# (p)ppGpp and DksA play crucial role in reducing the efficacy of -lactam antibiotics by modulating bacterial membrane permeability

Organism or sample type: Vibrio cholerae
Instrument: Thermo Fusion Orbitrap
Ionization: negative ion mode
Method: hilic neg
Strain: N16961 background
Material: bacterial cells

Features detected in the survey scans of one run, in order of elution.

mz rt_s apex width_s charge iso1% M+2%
486.8155 501 5.3e3 96 - - -
201.0255 503 2.7e4 55 - - -
170.9021 503 1.1e4 117 - - -
428.7917 503 9.9e3 89 - - -
352.2132 503 6.0e3 62 - - -
502.7243 503 5.5e3 43 - - -
240.9165 503 5.0e3 27 - - -
604.7828 503 5.0e3 30 - - -
191.1077 505 6.9e3 207 - - -
502.7898 505 5.5e3 69 - - -
588.7511 505 4.7e3 32 - - -
165.0192 506 2.3e4 145 - - -
131.0825 506 1.2e4 19 - - -
354.8594 506 1.2e4 154 - - -
306.8353 506 6.9e3 188 - - -
510.8599 506 6.3e3 51 - - -
180.0877 506 5.2e3 71 - - -
442.8258 508 7.8e3 232 - - -
404.7470 508 5.3e3 90 - - -
382.8864 508 5.3e3 92 - - -
171.1026 510 3.4e4 71 1 14 -
426.7941 510 9.0e3 136 - - -
115.0399 512 4.1e4 166 - - -
219.0308 512 7.4e3 12 - - -
392.7970 512 6.1e3 131 - - -
328.8174 513 1.3e4 205 - - -
243.0754 513 1.0e4 12 - - -
482.7610 513 5.6e3 142 - - -
203.0568 513 4.8e3 9 - - -
128.9594 515 6.8e3 266 - - -
227.1014 515 6.1e3 11 - - -
310.8513 517 1.2e4 284 - - -
474.2217 517 8.0e3 184 - - -
101.0242 519 4.9e4 57 - - -
127.0011 519 4.8e4 27 - - -
173.1043 519 2.4e4 12 - - -
180.8399 519 1.2e4 21 - - -
71.0136 519 8.0e3 120 - - -
161.9445 519 7.0e3 285 - - -
490.7740 519 7.0e3 55 - - -
404.8124 519 5.9e3 181 - - -
135.0310 519 5.7e3 66 - - -
113.0606 519 5.5e3 60 - - -
450.8386 521 1.6e4 387 - - -
230.8455 521 4.7e3 12 - - -
444.8232 522 7.1e3 85 - - -
484.8418 522 4.8e3 18 - - -
224.7904 522 4.8e3 99 - - -
396.8577 522 4.7e3 51 - - -
352.9971 522 4.7e3 80 - - -
267.1968 524 5.0e3 46 - - -
526.7689 526 7.9e3 25 - - -
384.7839 526 6.3e3 74 - - -
178.8429 528 1.6e4 204 - - -
420.7213 529 7.2e3 332 - - -
492.8554 529 5.2e3 37 - - -
169.8771 531 1.8e4 496 - - -
330.8147 531 1.1e4 129 - - -
136.0403 531 7.8e3 105 - - -
96.9599 531 4.9e3 105 - - -
123.0198 531 4.8e3 43 - - -
234.9759 533 1.4e4 714 - - -
418.3258 533 1.0e4 191 - - -
352.8678 533 5.1e3 394 - - -
375.2485 535 5.1e3 51 - - -
354.8202 536 4.8e3 30 - - -
348.7863 540 6.7e3 83 - - -
322.7441 540 5.8e3 181 - - -
183.1026 540 5.4e3 37 - - -
225.1861 542 7.0e3 131 - - -
402.7556 542 5.7e3 51 - - -
195.0774 542 5.4e3 18 - - -
157.0517 542 4.9e3 74 - - -
236.8613 544 1.1e4 230 - - -
78.9187 544 5.5e3 202 - - -
604.7826 544 5.1e3 16 - - -
134.9444 545 7.0e3 16 - - -
119.0249 545 5.8e3 124 - - -
87.0450 547 7.8e3 163 - - -
158.0821 547 6.0e3 220 - - -
133.9496 547 5.0e3 44 - - -
435.2697 549 6.5e3 115 - - -
312.8487 549 5.6e3 152 - - -
232.9790 549 5.1e3 74 - - -
139.0512 549 4.9e3 128 - - -
144.0664 551 6.4e3 112 - - -
213.1860 551 6.2e3 147 - - -
130.9571 551 6.0e3 456 - - -
80.9166 551 5.7e3 175 - - -
242.9854 551 5.0e3 87 - - -
408.8283 552 9.4e3 103 - - -
452.8364 552 9.2e3 85 - - -
215.0328 552 5.8e3 103 - - -
172.1059 552 5.5e3 25 - - -
530.7925 552 5.3e3 67 - - -
162.9398 554 6.3e3 158 - - -
506.7480 554 6.0e3 207 - - -
624.7463 554 5.9e3 78 - - -
434.8647 556 5.3e3 27 - - -
129.0192 558 5.8e3 222 - - -
338.7755 558 5.7e3 99 - - -
270.2158 558 5.3e3 94 - - -
117.9547 558 4.8e3 113 - - -
166.0509 560 8.1e3 156 - - -
566.7695 560 5.8e3 172 - - -
320.7469 560 5.5e3 188 - - -
606.7769 560 5.3e3 21 - - -
136.9414 560 5.1e3 76 - - -
600.7017 560 5.0e3 41 - - -
378.8647 561 5.5e3 152 - - -
128.0352 563 1.6e4 746 - - -
123.0198 563 5.2e3 27 - - -
134.8945 565 3.9e4 370 - - -
530.8498 565 5.9e3 190 - - -
502.7897 565 5.0e3 43 - - -
408.7710 567 8.1e3 119 - - -
524.7716 567 7.9e3 120 - - -
339.2002 567 6.0e3 232 - - -
238.8011 567 5.9e3 142 - - -
173.0818 567 5.5e3 60 - - -
336.7782 567 5.2e3 78 - - -
297.1532 568 1.5e4 413 - - -
272.8381 568 6.8e3 138 - - -
418.7239 568 6.8e3 82 - - -
346.9283 568 5.0e3 37 - - -
662.7672 568 4.7e3 55 - - -
194.9058 570 4.9e3 66 - - -
127.0011 572 4.0e4 46 - - -
141.0920 572 5.1e3 129 - - -
101.0242 574 4.5e4 25 - - -
134.0471 574 3.4e4 57 - - -
588.7510 574 5.7e3 85 - - -
334.8384 577 9.8e3 268 - - -
518.6983 577 5.4e3 248 - - -
134.9444 579 5.4e3 11 - - -
177.0920 581 4.8e3 25 - - -
352.2131 583 5.2e3 149 - - -
101.0242 584 4.6e4 19 1 8 -
298.8806 584 5.1e3 64 - - -
140.0352 584 5.1e3 64 - - -
311.1689 586 3.2e4 406 1 25 -
400.7579 586 6.3e3 110 - - -
410.8260 586 5.2e3 12 - - -
257.2399 586 5.1e3 12 - - -
130.0409 586 5.0e3 140 - - -
264.9136 586 4.8e3 34 - - -
338.7755 588 5.5e3 39 - - -
85.0293 588 5.1e3 113 - - -
306.7701 588 4.9e3 110 - - -
96.9599 590 5.9e3 32 - - -
83.0249 591 4.5e4 161 - - -
246.8143 591 1.3e4 360 - - -
265.1482 595 6.5e3 64 - - -
159.9922 597 6.7e3 117 - - -
274.8541 597 4.8e3 28 - - -
177.0920 598 4.9e3 9 - - -
160.9493 600 1.4e4 459 - - -
314.9059 600 4.8e3 11 - - -
165.0192 602 2.3e4 607 - - -
134.9444 604 7.1e3 19 - - -
388.8384 604 5.4e3 23 - - -
380.8895 604 4.7e3 66 - - -
134.0471 606 3.3e4 16 - - -
325.1845 606 2.3e4 330 - - -
350.8697 606 1.6e4 523 - - -
368.8358 607 3.2e4 776 - - -
448.8467 607 7.4e3 241 - - -
169.0618 607 5.1e3 9 - - -
129.0556 609 4.2e4 182 - - -
228.8481 609 1.2e4 205 - - -
375.2485 609 5.2e3 34 - - -
117.9546 609 4.9e3 46 - - -
112.0232 611 6.2e3 399 - - -
120.0565 611 5.6e3 182 - - -
326.1879 611 5.2e3 243 - - -
82.0296 611 5.1e3 135 - - -
180.8400 614 8.3e3 81 - - -
241.1810 614 6.9e3 560 - - -
115.0399 616 3.8e4 7 - - -
134.0470 616 3.4e4 12 - - -
435.2697 616 6.3e3 51 - - -
114.0559 616 6.0e3 246 - - -
102.9566 616 5.0e3 62 - - -
330.8982 620 4.7e3 9 - - -
346.9284 622 4.6e3 67 - - -
662.7670 623 7.2e3 131 - - -
99.0198 623 4.8e3 42 - - -
502.7243 623 4.7e3 73 - - -
622.7494 625 5.4e3 66 - - -
396.8577 625 4.7e3 188 - - -
279.2331 627 7.0e3 133 - - -
158.9700 629 3.4e4 228 - - -
664.7648 629 6.7e3 143 - - -
624.7462 630 5.9e3 106 - - -
240.7983 630 5.7e3 177 - - -
141.0920 632 5.8e3 151 - - -
670.8376 632 5.7e3 161 - - -
146.0457 636 5.9e3 81 - - -
272.9697 636 5.3e3 41 - - -
296.9013 639 1.4e4 632 - - -
123.0279 639 6.3e3 195 - - -
620.7569 639 5.2e3 32 - - -
295.2029 639 4.8e3 44 - - -
410.8261 639 4.7e3 53 - - -
121.0405 643 5.3e3 101 - - -
638.7222 643 5.2e3 9 - - -
436.7527 643 5.1e3 14 - - -
127.0763 645 6.0e3 55 - - -
470.7899 645 5.8e3 87 - - -
129.0556 646 4.0e4 51 - - -
115.0399 646 3.9e4 35 - - -
344.8487 646 9.1e3 255 - - -
93.0092 646 7.8e3 74 - - -
304.7730 646 4.8e3 11 - - -
370.8151 648 1.0e4 317 - - -
548.8158 650 1.1e4 296 - - -
490.9148 653 8.0e3 58 - - -
534.8477 653 5.9e3 19 - - -
568.7670 653 5.5e3 32 - - -
248.8688 653 5.1e3 12 - - -
155.0461 653 5.1e3 64 - - -
270.2158 653 4.8e3 55 - - -
434.8647 653 4.6e3 64 - - -
550.8136 655 8.2e3 83 - - -
159.9922 657 6.8e3 55 - - -
412.9573 659 4.9e3 174 - - -
150.9479 659 4.6e3 35 - - -
470.7898 660 4.8e3 14 - - -
115.0399 662 4.1e4 11 - - -
338.7755 662 5.6e3 314 - - -
418.7240 662 5.5e3 97 - - -
446.7635 662 5.3e3 60 - - -
269.2488 664 8.7e3 87 - - -
346.9283 664 4.8e3 34 - - -
387.2755 666 6.0e3 317 - - -
130.0409 666 5.2e3 71 - - -
132.0566 668 6.0e3 344 - - -
232.8374 668 5.5e3 60 - - -
490.7740 668 5.3e3 112 - - -
604.7826 668 5.0e3 76 - - -
388.9129 668 4.9e3 34 - - -
134.9444 671 5.7e3 14 - - -
127.0011 673 3.6e4 82 - - -
640.7200 673 5.1e3 133 - - -
83.0249 675 4.0e4 92 - - -
426.8004 675 5.9e3 25 - - -
638.7226 676 5.7e3 41 - - -
522.7795 676 5.6e3 97 - - -
474.2218 676 5.0e3 25 - - -
686.8115 676 4.8e3 85 - - -
134.0471 678 3.5e4 41 1 9 -
215.0328 678 5.7e3 39 - - -
85.0041 680 4.8e3 42 - - -
498.7351 680 4.7e3 18 - - -
492.8554 683 5.8e3 140 - - -
514.8183 685 5.0e3 68 - - -
394.8595 687 1.4e4 562 - - -
134.9444 689 7.2e3 43 - - -
354.8202 689 5.4e3 360 - - -
115.0399 691 4.2e4 59 - - -
648.7907 691 6.5e3 158 - - -
173.1182 691 6.0e3 137 - - -
135.0310 691 5.2e3 159 - - -
476.8627 691 5.1e3 55 - - -
178.0621 692 5.6e3 34 - - -
414.8505 692 5.2e3 48 - - -
110.8999 694 5.4e3 92 - - -
140.0352 694 5.2e3 186 - - -
129.0304 696 5.3e3 30 - - -
352.9193 696 4.8e3 112 - - -
434.8647 699 5.6e3 41 - - -
211.1340 701 5.0e3 80 - - -
392.8803 703 2.8e4 719 - - -
402.7556 703 5.7e3 179 - - -
382.8865 705 5.0e3 69 - - -
114.0559 707 5.4e3 239 - - -
506.7479 708 4.7e3 16 - - -
404.8124 710 4.8e3 85 - - -
352.9971 710 4.7e3 222 - - -
122.0358 712 8.3e3 307 - - -
432.8154 712 7.8e3 20 - - -
240.7983 712 5.3e3 48 - - -
221.0668 712 5.1e3 91 - - -
129.0556 714 4.0e4 46 - - -
532.8419 714 4.8e3 108 - - -
474.2217 716 5.4e3 117 - - -
180.8399 717 8.8e3 39 - - -
126.0189 717 4.8e3 52 - - -
604.7826 717 4.7e3 23 - - -
134.0471 723 3.6e4 34 - - -
106.0409 724 2.3e4 378 - - -
136.0515 724 9.3e3 133 - - -
120.0565 724 5.3e3 117 - - -
83.0249 726 4.2e4 39 - - -
187.0975 726 6.9e3 231 - - -
378.9045 726 5.9e3 257 - - -
522.7794 726 5.4e3 71 - - -
492.8368 728 7.0e3 99 - - -
254.8907 728 6.4e3 394 - - -
136.9414 728 5.4e3 208 - - -
564.7900 730 1.1e4 383 - - -
248.8115 730 1.0e4 325 - - -
484.8419 730 7.4e3 231 - - -
492.8553 730 5.6e3 50 - - -
664.7645 730 5.1e3 39 - - -
375.2754 733 5.1e3 80 - - -
352.2132 735 4.7e3 69 - - -
482.8442 737 9.6e3 190 - - -
646.7933 737 7.6e3 285 - - -
590.8328 737 5.2e3 23 - - -
150.9480 737 4.9e3 12 - - -
418.7239 739 7.4e3 34 - - -
506.8055 739 6.1e3 23 - - -
97.0406 740 1.4e4 206 - - -
135.0310 740 5.1e3 48 - - -
180.8400 742 7.3e3 57 - - -
306.8535 744 4.9e3 98 - - -
372.8312 746 6.4e3 106 - - -
257.2398 747 5.6e3 32 - - -
254.9680 749 2.0e4 731 - - -
280.8876 751 8.6e3 73 - - -
564.8475 751 4.9e3 16 - - -
630.8197 751 4.7e3 18 - - -
194.9058 753 4.6e3 14 - - -
115.0399 756 4.7e4 50 - - -
143.0210 756 6.1e3 99 - - -
134.0471 758 3.5e4 34 - - -
161.0454 758 1.1e4 301 - - -
270.2158 758 5.4e3 25 - - -
384.7838 758 5.0e3 44 - - -
280.9274 758 4.8e3 190 - - -
134.9444 760 6.7e3 18 - - -
119.0249 760 6.3e3 59 - - -
148.0515 760 6.0e3 147 - - -
143.0712 763 4.3e4 326 - - -
129.0556 767 4.2e4 23 - - -
446.7634 767 6.1e3 23 - - -
126.0307 767 4.9e3 32 - - -
360.8227 769 1.2e4 514 - - -
127.0011 771 3.4e4 11 - - -
74.0246 771 1.2e4 538 - - -
150.9479 772 5.3e3 297 - - -
134.0470 774 3.4e4 14 - - -
96.9599 774 5.3e3 208 - - -
164.0208 774 5.3e3 32 - - -
648.7906 774 4.8e3 55 - - -
566.7876 776 7.8e3 34 - - -
82.0296 776 6.4e3 206 - - -
78.9588 776 4.7e3 237 - - -
492.8554 778 6.4e3 16 - - -
378.8647 779 5.9e3 496 - - -
326.1108 781 5.1e3 223 - - -
320.7469 781 4.9e3 128 - - -
134.9444 785 5.9e3 25 - - -
622.7492 785 4.8e3 53 - - -
127.0011 788 3.5e4 32 - - -
121.0405 788 5.7e3 76 - - -
588.7511 788 5.3e3 23 - - -
267.1968 788 5.0e3 28 - - -
135.0311 790 5.7e3 101 - - -
372.8312 792 5.2e3 108 - - -
180.8400 794 8.8e3 121 - - -
294.9032 795 4.8e4 756 - - -
134.0471 795 3.6e4 22 - - -
468.8105 795 1.1e4 504 - - -
624.7464 795 4.9e3 87 - - -
144.0746 797 5.1e3 87 - - -
125.8999 797 4.9e3 25 - - -
107.0249 799 9.2e3 236 - - -
99.0198 799 8.1e3 23 - - -
134.0358 799 7.7e3 137 - - -
444.8232 799 5.5e3 151 - - -
124.0515 799 5.3e3 247 - - -
126.0307 801 5.3e3 55 - - -
126.0195 801 4.8e3 25 - - -
506.7479 803 5.8e3 129 - - -
115.0399 806 4.5e4 43 - - -
490.8574 806 1.2e4 607 - - -
152.0464 808 6.4e3 200 - - -
410.7686 808 5.9e3 87 - - -
138.0307 808 5.6e3 243 - - -
240.7982 808 5.6e3 126 - - -
213.1860 808 5.0e3 273 - - -
102.9566 808 4.7e3 27 - - -
134.0470 810 3.4e4 9 - - -
262.8456 810 1.2e4 512 - - -
94.0296 810 4.9e3 18 - - -
360.9324 812 5.1e3 78 - - -
110.8992 813 3.4e4 9 - - -
127.0511 815 4.8e3 21 - - -
416.8413 815 4.8e3 46 - - -
126.0192 817 5.9e3 11 - - -
426.8006 817 5.0e3 25 - - -
136.9225 819 5.0e3 48 - - -
184.9943 820 5.0e3 37 - - -
134.0470 822 3.7e4 12 - - -
670.8377 822 5.5e3 65 - - -
134.9444 822 5.2e3 44 - - -
112.0038 824 5.4e3 57 - - -
171.1026 826 4.2e4 326 - - -
